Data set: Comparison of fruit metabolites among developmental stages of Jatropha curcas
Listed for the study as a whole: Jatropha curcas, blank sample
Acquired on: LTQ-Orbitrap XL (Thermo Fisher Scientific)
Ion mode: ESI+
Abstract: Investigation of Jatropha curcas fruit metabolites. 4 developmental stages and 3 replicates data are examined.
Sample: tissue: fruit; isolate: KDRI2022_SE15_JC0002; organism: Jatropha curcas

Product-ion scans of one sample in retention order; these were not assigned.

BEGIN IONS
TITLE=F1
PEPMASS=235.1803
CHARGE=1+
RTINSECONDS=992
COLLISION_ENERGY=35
166.108 30
151.058 4
87.080 49
86.070 100
END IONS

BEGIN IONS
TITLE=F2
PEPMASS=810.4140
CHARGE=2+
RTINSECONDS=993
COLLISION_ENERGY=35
1221.502 6
1165.513 11
1164.440 18
1065.447 7
802.570 5
801.772 23
788.088 17
738.071 6
737.440 16
736.605 100
722.628 12
680.602 30
679.783 24
666.070 12
END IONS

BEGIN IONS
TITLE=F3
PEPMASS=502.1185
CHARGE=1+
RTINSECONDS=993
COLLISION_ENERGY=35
484.369 12
483.443 5
405.212 4
339.887 27
323.049 100
322.397 20
315.185 3
153.114 8
END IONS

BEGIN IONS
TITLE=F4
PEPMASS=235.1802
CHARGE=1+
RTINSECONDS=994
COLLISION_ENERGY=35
218.089 2
166.100 33
151.143 3
86.059 100
END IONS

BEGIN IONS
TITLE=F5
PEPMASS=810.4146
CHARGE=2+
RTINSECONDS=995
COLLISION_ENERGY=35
1222.562 8
1221.498 16
1165.515 17
1164.486 27
1065.406 14
994.355 9
801.940 49
788.103 32
737.045 100
736.300 74
723.058 14
681.010 20
680.072 80
666.152 20
END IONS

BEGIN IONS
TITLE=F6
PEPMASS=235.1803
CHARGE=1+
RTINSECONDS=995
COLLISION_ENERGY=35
166.060 2
87.097 7
86.066 100
END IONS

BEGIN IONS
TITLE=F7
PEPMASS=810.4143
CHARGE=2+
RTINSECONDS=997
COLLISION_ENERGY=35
1222.565 5
1221.495 8
1165.518 10
1164.442 21
1065.399 8
801.784 13
793.646 6
788.120 16
737.521 22
736.606 100
722.650 13
681.007 11
680.077 55
666.103 13
END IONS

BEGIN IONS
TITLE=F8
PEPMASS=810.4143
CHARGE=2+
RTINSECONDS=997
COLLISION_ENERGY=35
1221.422 13
1165.530 17
1164.470 31
1065.340 12
801.948 49
793.607 12
788.577 14
787.887 14
737.106 100
736.252 90
723.113 11
680.558 39
679.870 46
666.121 20
END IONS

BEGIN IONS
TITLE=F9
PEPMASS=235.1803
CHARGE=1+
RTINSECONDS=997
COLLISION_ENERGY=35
166.174 3
87.118 7
86.068 100
END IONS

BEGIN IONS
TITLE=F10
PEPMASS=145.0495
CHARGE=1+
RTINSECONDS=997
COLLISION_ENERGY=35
126.991 100
116.989 4
103.934 4
99.032 30
85.065 3
75.000 7
END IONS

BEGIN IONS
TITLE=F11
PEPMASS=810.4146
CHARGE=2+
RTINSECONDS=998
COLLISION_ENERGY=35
1221.499 13
1165.559 22
1164.413 30
1065.475 12
801.837 22
788.066 27
738.015 9
737.056 85
736.389 100
723.090 15
722.349 15
680.501 43
679.859 48
666.042 26
END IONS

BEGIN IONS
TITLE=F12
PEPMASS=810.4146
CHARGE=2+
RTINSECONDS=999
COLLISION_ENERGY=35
1221.561 8
1165.452 12
1164.444 19
1065.446 8
802.475 9
801.743 25
788.548 9
787.797 9
737.553 24
736.589 100
722.623 13
681.032 12
680.105 48
666.034 13
END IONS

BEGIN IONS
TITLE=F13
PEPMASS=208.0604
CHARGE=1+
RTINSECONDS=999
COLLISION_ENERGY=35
189.983 100
166.941 3
162.072 21
END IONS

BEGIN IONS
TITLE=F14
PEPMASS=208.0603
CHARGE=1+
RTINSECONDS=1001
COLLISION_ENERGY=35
190.969 10
189.951 100
167.007 3
163.128 3
162.066 24
END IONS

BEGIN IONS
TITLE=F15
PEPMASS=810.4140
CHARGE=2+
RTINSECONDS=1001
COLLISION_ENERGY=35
1221.494 7
1165.513 12
1164.432 18
1065.410 8
802.489 7
801.746 25
788.107 15
737.578 18
736.580 100
722.622 12
680.548 27
679.851 30
666.551 8
665.806 7
END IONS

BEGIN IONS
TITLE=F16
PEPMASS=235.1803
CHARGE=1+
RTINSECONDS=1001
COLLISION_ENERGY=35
218.128 2
166.046 31
151.096 4
87.078 49
86.035 100
END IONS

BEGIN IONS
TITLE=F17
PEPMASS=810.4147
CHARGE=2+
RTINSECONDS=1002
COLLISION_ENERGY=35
1221.532 10
1165.490 16
1164.378 27
1065.460 12
801.857 16
793.573 10
788.101 23
737.162 72
736.448 100
722.361 11
680.519 42
679.805 39
666.673 11
665.881 12
END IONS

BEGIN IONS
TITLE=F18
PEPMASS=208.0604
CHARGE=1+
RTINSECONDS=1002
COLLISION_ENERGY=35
191.028 11
189.943 100
166.995 4
163.066 3
162.078 23
151.088 2
END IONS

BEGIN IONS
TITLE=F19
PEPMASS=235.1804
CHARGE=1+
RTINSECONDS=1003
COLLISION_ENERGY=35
166.024 3
87.053 6
86.056 100
END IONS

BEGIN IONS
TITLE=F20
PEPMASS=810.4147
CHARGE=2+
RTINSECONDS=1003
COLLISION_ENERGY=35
1222.553 7
1165.527 19
1164.542 12
1066.419 8
802.988 9
802.267 50
789.075 7
788.278 13
737.540 27
736.800 100
722.914 13
681.026 12
680.258 56
666.629 15
END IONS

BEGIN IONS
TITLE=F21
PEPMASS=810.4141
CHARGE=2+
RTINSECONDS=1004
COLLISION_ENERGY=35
1221.490 9
1165.522 11
1164.462 22
801.746 12
793.687 8
788.631 11
787.814 11
737.505 20
736.542 100
722.649 15
680.585 30
679.839 30
666.581 9
665.822 8
END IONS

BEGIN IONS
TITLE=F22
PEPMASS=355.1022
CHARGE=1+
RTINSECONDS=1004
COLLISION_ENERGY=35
162.981 100
145.081 2
END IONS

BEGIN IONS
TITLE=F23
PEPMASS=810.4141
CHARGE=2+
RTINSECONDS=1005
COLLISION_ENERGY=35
1221.483 13
1165.549 17
1164.437 33
1065.410 13
801.965 57
788.123 29
737.985 12
737.045 96
736.372 100
723.192 14
722.430 14
680.541 43
679.865 56
666.118 22
END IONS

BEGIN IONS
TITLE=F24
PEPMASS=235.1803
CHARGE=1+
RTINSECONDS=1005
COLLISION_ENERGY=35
166.094 37
151.063 5
87.060 54
86.073 100
END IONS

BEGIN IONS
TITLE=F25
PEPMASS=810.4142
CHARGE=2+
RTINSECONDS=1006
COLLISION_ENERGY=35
1221.529 8
1165.495 12
1164.483 19
1065.415 8
801.714 13
787.942 13
737.513 21
736.562 100
722.589 13
681.076 9
680.431 24
679.787 27
666.534 9
665.779 7
END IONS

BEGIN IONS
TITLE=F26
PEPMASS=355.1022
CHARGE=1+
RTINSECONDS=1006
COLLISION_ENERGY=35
162.998 100
145.016 3
END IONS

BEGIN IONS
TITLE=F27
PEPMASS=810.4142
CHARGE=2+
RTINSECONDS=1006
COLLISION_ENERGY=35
1222.561 7
1221.518 9
1165.524 10
1164.516 18
1065.393 9
801.802 26
788.124 16
738.175 6
737.480 14
736.628 100
722.620 12
680.596 25
679.840 33
666.043 12
END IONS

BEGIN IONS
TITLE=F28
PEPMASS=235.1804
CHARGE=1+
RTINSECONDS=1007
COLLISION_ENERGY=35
166.127 33
151.050 4
87.080 46
86.076 100
END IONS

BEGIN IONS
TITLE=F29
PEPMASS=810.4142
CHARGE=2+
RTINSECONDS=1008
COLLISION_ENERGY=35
1222.557 5
1221.534 8
1165.541 13
1164.420 19
1065.361 8
801.782 15
793.140 5
788.099 16
737.599 18
736.587 100
722.638 14
681.021 10
680.044 54
666.061 13
END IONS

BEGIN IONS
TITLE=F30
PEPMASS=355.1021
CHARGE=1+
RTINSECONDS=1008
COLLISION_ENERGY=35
163.025 100
145.105 3
END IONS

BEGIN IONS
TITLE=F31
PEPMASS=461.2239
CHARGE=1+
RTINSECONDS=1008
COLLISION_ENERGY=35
443.169 16
440.455 3
348.136 6
314.860 2
313.925 100
296.004 14
286.213 3
247.214 3
END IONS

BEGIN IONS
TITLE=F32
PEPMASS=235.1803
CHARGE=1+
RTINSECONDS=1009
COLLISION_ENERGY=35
166.065 34
151.116 5
87.081 46
86.066 100
END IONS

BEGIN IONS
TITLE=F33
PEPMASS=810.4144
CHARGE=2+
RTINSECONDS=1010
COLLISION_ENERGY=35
1222.557 6
1221.499 6
1165.493 11
1164.501 18
1065.393 8
801.959 14
788.059 14
737.508 20
736.585 100
723.054 7
722.400 7
680.608 31
679.801 30
666.113 14
END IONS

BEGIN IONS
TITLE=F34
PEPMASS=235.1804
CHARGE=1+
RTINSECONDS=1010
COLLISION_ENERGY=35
166.105 3
87.079 6
86.072 100
END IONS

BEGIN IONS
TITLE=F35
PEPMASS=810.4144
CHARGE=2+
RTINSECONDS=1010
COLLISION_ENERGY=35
1221.563 12
1165.468 20
1164.496 32
1065.421 14
802.606 10
801.776 42
788.052 25
737.086 95
736.350 100
723.104 15
722.412 11
681.068 20
680.056 79
665.883 13
END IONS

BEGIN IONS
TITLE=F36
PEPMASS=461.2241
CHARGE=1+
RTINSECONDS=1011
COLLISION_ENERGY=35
443.154 29
440.509 8
348.041 7
314.015 100
296.179 20
286.052 3
247.160 5
END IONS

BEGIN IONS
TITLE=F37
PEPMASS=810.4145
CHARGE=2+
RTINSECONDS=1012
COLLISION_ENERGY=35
1222.532 6
1221.472 8
1165.466 11
1164.434 18
1065.361 8
801.739 12
788.086 17
737.519 19
736.555 100
722.600 12
680.925 9
680.066 52
666.533 7
665.850 8
END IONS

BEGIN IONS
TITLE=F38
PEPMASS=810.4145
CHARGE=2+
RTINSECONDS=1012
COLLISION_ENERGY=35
1222.533 5
1221.457 6
1165.522 13
1164.482 19
1065.416 8
802.026 24
788.103 15
737.606 18
736.590 100
723.044 7
722.369 8
680.529 29
679.812 26
666.129 15
END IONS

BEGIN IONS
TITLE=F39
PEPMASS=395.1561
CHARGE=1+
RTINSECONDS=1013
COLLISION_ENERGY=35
378.202 22
377.282 39
360.083 4
281.178 3
230.033 100
213.031 3
212.074 9
202.081 9
184.040 5
166.029 7
120.159 2
END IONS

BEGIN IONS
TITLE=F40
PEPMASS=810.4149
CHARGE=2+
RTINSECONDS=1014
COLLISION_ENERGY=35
1221.505 12
1165.544 20
1164.494 36
1065.437 12
801.779 21
793.413 11
788.025 23
737.073 91
736.351 100
722.647 23
681.057 15
680.420 39
679.778 46
666.069 19
END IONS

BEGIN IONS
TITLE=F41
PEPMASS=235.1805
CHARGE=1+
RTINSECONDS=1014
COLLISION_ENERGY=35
166.109 3
86.039 100
END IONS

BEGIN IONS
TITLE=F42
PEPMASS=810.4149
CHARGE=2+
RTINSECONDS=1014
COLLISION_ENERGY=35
1221.485 7
1165.518 10
1164.434 18
1065.463 9
802.622 7
801.827 25
788.412 8
787.798 7
737.610 18
736.607 100
722.652 12
680.485 27
679.850 26
666.547 8
END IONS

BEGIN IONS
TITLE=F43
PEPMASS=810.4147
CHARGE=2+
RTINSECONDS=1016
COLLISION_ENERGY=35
1221.528 8
1165.559 12
1164.528 21
1066.326 6
1065.389 9
801.905 35
788.078 16
737.576 24
736.579 100
722.593 13
680.553 27
679.862 33
666.514 6
665.836 9
END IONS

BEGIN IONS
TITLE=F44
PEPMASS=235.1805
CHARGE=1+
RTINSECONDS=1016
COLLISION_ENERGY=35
166.123 4
87.055 6
86.036 100
END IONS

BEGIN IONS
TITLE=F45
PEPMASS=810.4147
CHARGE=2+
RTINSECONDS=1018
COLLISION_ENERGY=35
1221.506 10
1165.542 16
1164.429 30
1065.487 10
802.628 10
801.849 43
788.045 22
738.024 11
737.021 100
736.321 80
722.571 18
680.610 43
679.790 38
666.549 12
END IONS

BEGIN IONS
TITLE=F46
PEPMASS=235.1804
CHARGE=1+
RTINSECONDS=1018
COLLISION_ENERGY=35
218.143 3
166.069 5
87.073 6
86.026 100
END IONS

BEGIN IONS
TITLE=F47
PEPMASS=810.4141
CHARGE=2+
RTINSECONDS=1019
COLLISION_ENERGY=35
1221.498 13
1165.522 21
1164.437 29
1065.473 16
802.038 19
788.484 17
787.793 13
737.079 87
736.361 100
722.672 20
681.043 15
680.077 84
666.493 12
665.869 12
END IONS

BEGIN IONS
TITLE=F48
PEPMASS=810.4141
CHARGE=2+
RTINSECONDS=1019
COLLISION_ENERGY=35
1221.622 10
1165.579 11
1164.464 19
1065.438 9
802.529 9
801.839 31
788.544 11
737.599 25
736.549 100
722.606 14
681.075 11
680.428 23
679.798 25
666.087 14
END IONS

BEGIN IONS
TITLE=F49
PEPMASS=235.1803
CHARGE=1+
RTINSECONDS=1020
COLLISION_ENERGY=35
218.135 7
166.190 8
86.037 100
END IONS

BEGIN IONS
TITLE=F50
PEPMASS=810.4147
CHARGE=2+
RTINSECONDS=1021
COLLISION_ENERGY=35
1221.471 12
1165.529 16
1164.454 34
1065.385 14
801.725 22
788.572 12
787.839 16
737.045 100
736.404 99
723.085 14
722.374 15
681.095 15
680.084 90
666.068 20
END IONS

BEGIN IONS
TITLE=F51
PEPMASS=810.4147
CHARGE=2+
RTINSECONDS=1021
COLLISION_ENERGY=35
1222.508 9
1221.429 12
1165.463 17
1164.432 27
1065.464 12
802.467 9
801.803 33
788.571 18
787.902 13
737.126 100
736.309 81
722.570 18
680.228 77
666.143 21
END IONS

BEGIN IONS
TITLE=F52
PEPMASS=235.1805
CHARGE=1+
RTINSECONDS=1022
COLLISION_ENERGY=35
219.098 2
218.157 10
166.072 12
87.086 6
86.088 100
END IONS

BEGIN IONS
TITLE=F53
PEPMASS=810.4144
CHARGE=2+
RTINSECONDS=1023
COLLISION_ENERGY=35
1222.495 6
1221.461 7
1166.651 5
1165.486 11
1164.427 18
1065.409 8
801.695 12
788.057 15
737.522 25
736.546 100
722.589 13
680.536 31
679.792 27
666.127 14
END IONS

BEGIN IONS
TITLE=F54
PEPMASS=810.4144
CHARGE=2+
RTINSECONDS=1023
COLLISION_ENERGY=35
1221.560 12
1165.484 20
1164.426 32
1065.419 12
802.066 45
788.544 17
787.827 14
737.579 28
736.960 68
736.359 100
722.861 22
681.031 20
680.052 77
666.131 22
END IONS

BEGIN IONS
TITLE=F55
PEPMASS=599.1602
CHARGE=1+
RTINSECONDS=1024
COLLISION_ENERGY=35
581.079 100
563.084 52
545.133 6
491.044 2
478.979 4
461.171 4
END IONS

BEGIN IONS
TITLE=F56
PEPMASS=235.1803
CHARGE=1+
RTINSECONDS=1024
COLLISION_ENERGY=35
219.090 7
218.044 3
166.083 31
151.012 4
87.077 51
86.079 100
END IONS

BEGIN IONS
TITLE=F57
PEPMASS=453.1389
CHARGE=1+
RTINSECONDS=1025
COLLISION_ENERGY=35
435.010 46
417.151 20
399.081 12
381.125 5
373.155 16
349.004 8
331.041 13
313.108 11
307.124 22
301.157 13
285.071 100
267.130 31
249.205 7
138.990 6
END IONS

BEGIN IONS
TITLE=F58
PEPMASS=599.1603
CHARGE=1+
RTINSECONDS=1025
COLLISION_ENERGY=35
581.075 100
563.116 50
545.209 5
491.034 3
478.961 4
461.069 4
END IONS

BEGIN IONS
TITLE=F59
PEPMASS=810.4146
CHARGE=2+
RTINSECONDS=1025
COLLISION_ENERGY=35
1221.612 9
1165.474 12
1164.475 20
1065.388 7
801.789 13
788.588 11
787.811 12
737.613 19
736.581 100
727.943 6
722.584 12
681.003 11
680.090 53
666.053 13
END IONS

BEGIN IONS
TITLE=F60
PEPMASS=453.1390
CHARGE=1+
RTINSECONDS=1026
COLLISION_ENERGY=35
435.001 48
417.048 23
399.164 12
373.076 14
355.057 6
349.194 9
331.027 13
313.073 12
307.014 22
301.085 12
289.130 6
285.061 100
267.024 31
249.041 6
END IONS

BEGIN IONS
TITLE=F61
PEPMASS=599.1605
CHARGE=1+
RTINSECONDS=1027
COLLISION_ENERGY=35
581.026 100
563.087 53
545.111 6
491.083 2
478.963 4
461.083 4
END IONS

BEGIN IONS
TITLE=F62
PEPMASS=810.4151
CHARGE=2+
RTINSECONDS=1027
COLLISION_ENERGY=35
1221.467 15
1165.514 20
1164.444 40
1065.538 16
801.959 77
788.076 31
737.024 84
736.337 100
723.144 13
722.383 13
680.486 46
679.835 64
666.526 16
665.863 15
END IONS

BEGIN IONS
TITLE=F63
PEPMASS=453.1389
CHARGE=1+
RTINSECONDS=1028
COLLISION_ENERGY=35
435.027 40
417.067 22
399.030 11
373.119 17
349.082 10
331.036 13
313.167 11
307.085 24
301.129 12
289.079 6
285.057 100
267.065 32
249.080 6
139.150 5
END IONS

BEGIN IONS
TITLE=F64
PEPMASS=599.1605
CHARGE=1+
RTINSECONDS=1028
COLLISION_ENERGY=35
581.019 100
563.046 48
545.247 5
491.112 2
478.993 3
461.092 4
END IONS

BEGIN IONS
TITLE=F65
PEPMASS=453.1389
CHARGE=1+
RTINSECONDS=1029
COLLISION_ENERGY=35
436.018 8
434.962 50
416.986 20
399.039 10
373.079 14
348.939 7
331.037 12
313.051 8
307.060 18
301.143 10
289.080 5
286.187 10
285.048 100
267.091 28
END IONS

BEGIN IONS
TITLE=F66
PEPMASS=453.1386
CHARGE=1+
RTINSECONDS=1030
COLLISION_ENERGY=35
435.026 50
417.086 21
399.046 12
381.132 7
373.106 18
355.037 6
349.070 10
331.039 14
313.162 10
307.113 21
301.146 12
285.114 100
267.044 31
249.094 7
END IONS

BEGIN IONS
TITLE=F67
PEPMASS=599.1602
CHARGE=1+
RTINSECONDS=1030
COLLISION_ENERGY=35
581.048 100
563.109 51
545.171 6
491.079 2
478.926 4
461.136 4
END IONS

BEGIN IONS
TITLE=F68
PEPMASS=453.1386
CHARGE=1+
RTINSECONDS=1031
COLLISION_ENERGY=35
436.055 100
417.928 36
400.076 11
374.110 19
350.047 8
332.333 7
331.668 6
308.110 11
302.162 7
286.183 57
285.085 36
268.044 24
267.003 12
250.123 6
END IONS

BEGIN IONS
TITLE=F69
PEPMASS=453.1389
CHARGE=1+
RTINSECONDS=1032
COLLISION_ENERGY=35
434.990 49
416.964 21
399.123 12
373.270 11
355.035 6
349.069 9
331.100 12
313.160 10
307.161 22
301.159 12
289.113 6
285.115 100
267.086 30
249.151 6
END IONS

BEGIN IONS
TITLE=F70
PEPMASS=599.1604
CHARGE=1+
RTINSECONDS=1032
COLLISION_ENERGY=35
581.013 100
563.068 50
545.072 5
490.994 2
479.082 3
461.130 4
END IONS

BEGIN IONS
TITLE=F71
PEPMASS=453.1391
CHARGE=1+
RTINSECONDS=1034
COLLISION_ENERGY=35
434.996 50
417.043 24
399.110 11
381.111 5
373.047 16
349.056 9
331.062 14
313.198 11
307.131 21
301.119 13
285.070 100
267.094 32
249.203 7
139.032 6
END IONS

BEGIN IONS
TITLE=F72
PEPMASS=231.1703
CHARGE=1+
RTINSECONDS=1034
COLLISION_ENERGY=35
213.040 18
186.166 2
185.101 18
132.107 30
120.155 4
72.064 100
END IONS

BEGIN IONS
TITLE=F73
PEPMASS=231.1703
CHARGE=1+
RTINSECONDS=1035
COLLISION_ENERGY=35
214.185 2
213.113 19
212.197 10
194.140 6
191.105 2
188.896 2
186.167 5
185.081 23
174.210 4
132.067 28
120.065 4
86.009 3
73.032 3
72.060 100
END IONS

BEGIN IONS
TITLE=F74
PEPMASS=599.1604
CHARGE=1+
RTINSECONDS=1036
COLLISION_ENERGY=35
581.076 100
563.071 48
545.090 5
491.114 2
478.908 3
461.083 4
450.269 3
END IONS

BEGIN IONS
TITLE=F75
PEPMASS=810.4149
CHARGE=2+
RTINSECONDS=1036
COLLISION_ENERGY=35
1222.583 10
1221.513 14
1165.531 20
1164.518 42
1065.396 15
802.022 71
788.086 26
736.976 100
736.319 96
723.166 14
722.324 14
680.534 45
679.874 64
665.906 20
END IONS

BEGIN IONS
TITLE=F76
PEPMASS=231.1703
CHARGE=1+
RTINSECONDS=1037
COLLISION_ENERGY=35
214.135 4
213.038 23
212.075 12
202.210 3
194.176 8
191.009 5
189.070 3
186.164 5
185.029 19
182.056 4
174.157 6
132.075 31
73.038 4
72.039 100
END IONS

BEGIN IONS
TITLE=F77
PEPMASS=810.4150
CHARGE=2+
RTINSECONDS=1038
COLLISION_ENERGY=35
1222.591 7
1221.509 8
1165.518 13
1164.487 20
1065.481 9
801.750 14
788.682 8
787.913 11
737.522 22
736.564 100
722.673 14
680.541 29
679.765 30
666.106 13
END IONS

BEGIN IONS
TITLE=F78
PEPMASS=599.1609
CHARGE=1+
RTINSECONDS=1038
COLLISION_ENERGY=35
581.020 100
563.018 52
545.109 4
490.885 2
478.834 3
461.065 3
447.207 7
436.993 3
429.230 4
411.125 4
END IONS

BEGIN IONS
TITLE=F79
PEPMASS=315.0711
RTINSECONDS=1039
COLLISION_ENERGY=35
297.019 24
279.000 4
171.021 14
154.026 3
153.043 100
127.083 2
END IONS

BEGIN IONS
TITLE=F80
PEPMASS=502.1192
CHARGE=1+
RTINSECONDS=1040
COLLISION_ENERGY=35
484.493 49
483.210 3
467.048 9
448.727 3
314.942 100
296.885 26
278.846 8
171.067 10
153.057 5
END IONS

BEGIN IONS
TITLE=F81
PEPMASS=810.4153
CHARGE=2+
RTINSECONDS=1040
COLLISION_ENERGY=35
1222.533 8
1221.669 13
1165.470 16
1164.417 30
1065.372 12
801.904 58
793.181 7
788.094 25
737.010 70
736.378 100
722.615 21
680.991 7
680.047 79
666.072 24
END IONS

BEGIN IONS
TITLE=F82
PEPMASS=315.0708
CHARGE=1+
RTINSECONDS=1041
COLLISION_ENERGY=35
297.015 23
279.046 4
261.010 2
171.040 14
154.019 3
153.019 100
127.020 2
END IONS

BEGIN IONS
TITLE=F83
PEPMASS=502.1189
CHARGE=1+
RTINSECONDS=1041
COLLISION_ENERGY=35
484.519 44
483.679 3
467.067 8
448.834 4
314.977 100
296.990 24
296.158 4
278.951 7
171.080 11
153.122 6
END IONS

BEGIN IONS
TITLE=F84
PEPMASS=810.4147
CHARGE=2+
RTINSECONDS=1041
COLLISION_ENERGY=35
1221.525 9
1165.545 11
1164.487 19
1065.429 7
801.788 11
793.509 8
788.136 14
737.431 19
736.554 100
722.574 14
680.549 28
679.758 25
666.542 10
665.832 8
END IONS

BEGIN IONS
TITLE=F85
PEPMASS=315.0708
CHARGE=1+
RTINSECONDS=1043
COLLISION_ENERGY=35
297.091 22
279.144 4
236.971 2
171.045 14
154.035 3
153.036 100
127.047 2
END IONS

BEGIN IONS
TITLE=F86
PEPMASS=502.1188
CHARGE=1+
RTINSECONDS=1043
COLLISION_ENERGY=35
484.726 41
483.940 17
467.134 9
448.893 4
315.050 100
314.372 18
296.884 29
296.119 4
279.014 10
261.086 2
171.015 14
153.036 6
END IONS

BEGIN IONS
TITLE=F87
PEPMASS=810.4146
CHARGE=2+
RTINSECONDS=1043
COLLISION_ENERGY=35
1221.490 8
1165.528 11
1164.495 19
1065.464 7
802.011 13
793.120 7
788.061 16
737.511 20
736.557 100
723.136 10
681.014 11
680.090 49
666.648 8
665.835 7
END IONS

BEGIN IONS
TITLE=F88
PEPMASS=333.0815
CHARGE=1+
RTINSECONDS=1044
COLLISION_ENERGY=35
324.069 3
314.972 100
297.039 2
END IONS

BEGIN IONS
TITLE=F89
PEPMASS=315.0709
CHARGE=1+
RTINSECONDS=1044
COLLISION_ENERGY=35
297.000 25
278.963 5
260.962 3
237.024 2
171.007 14
154.027 3
152.968 100
127.062 2
END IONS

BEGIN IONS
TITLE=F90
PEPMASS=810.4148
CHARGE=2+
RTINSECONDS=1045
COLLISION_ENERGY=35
1221.517 16
1165.533 22
1164.457 34
1065.407 14
801.769 23
793.159 11
788.458 19
787.835 14
737.101 100
736.373 99
722.622 22
681.069 18
680.036 84
666.054 25
END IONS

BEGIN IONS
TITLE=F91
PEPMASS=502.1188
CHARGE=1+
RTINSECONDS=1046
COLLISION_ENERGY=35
484.555 56
483.450 7
466.896 12
448.908 5
315.064 100
296.910 30
295.854 3
278.918 10
171.136 13
153.110 6
END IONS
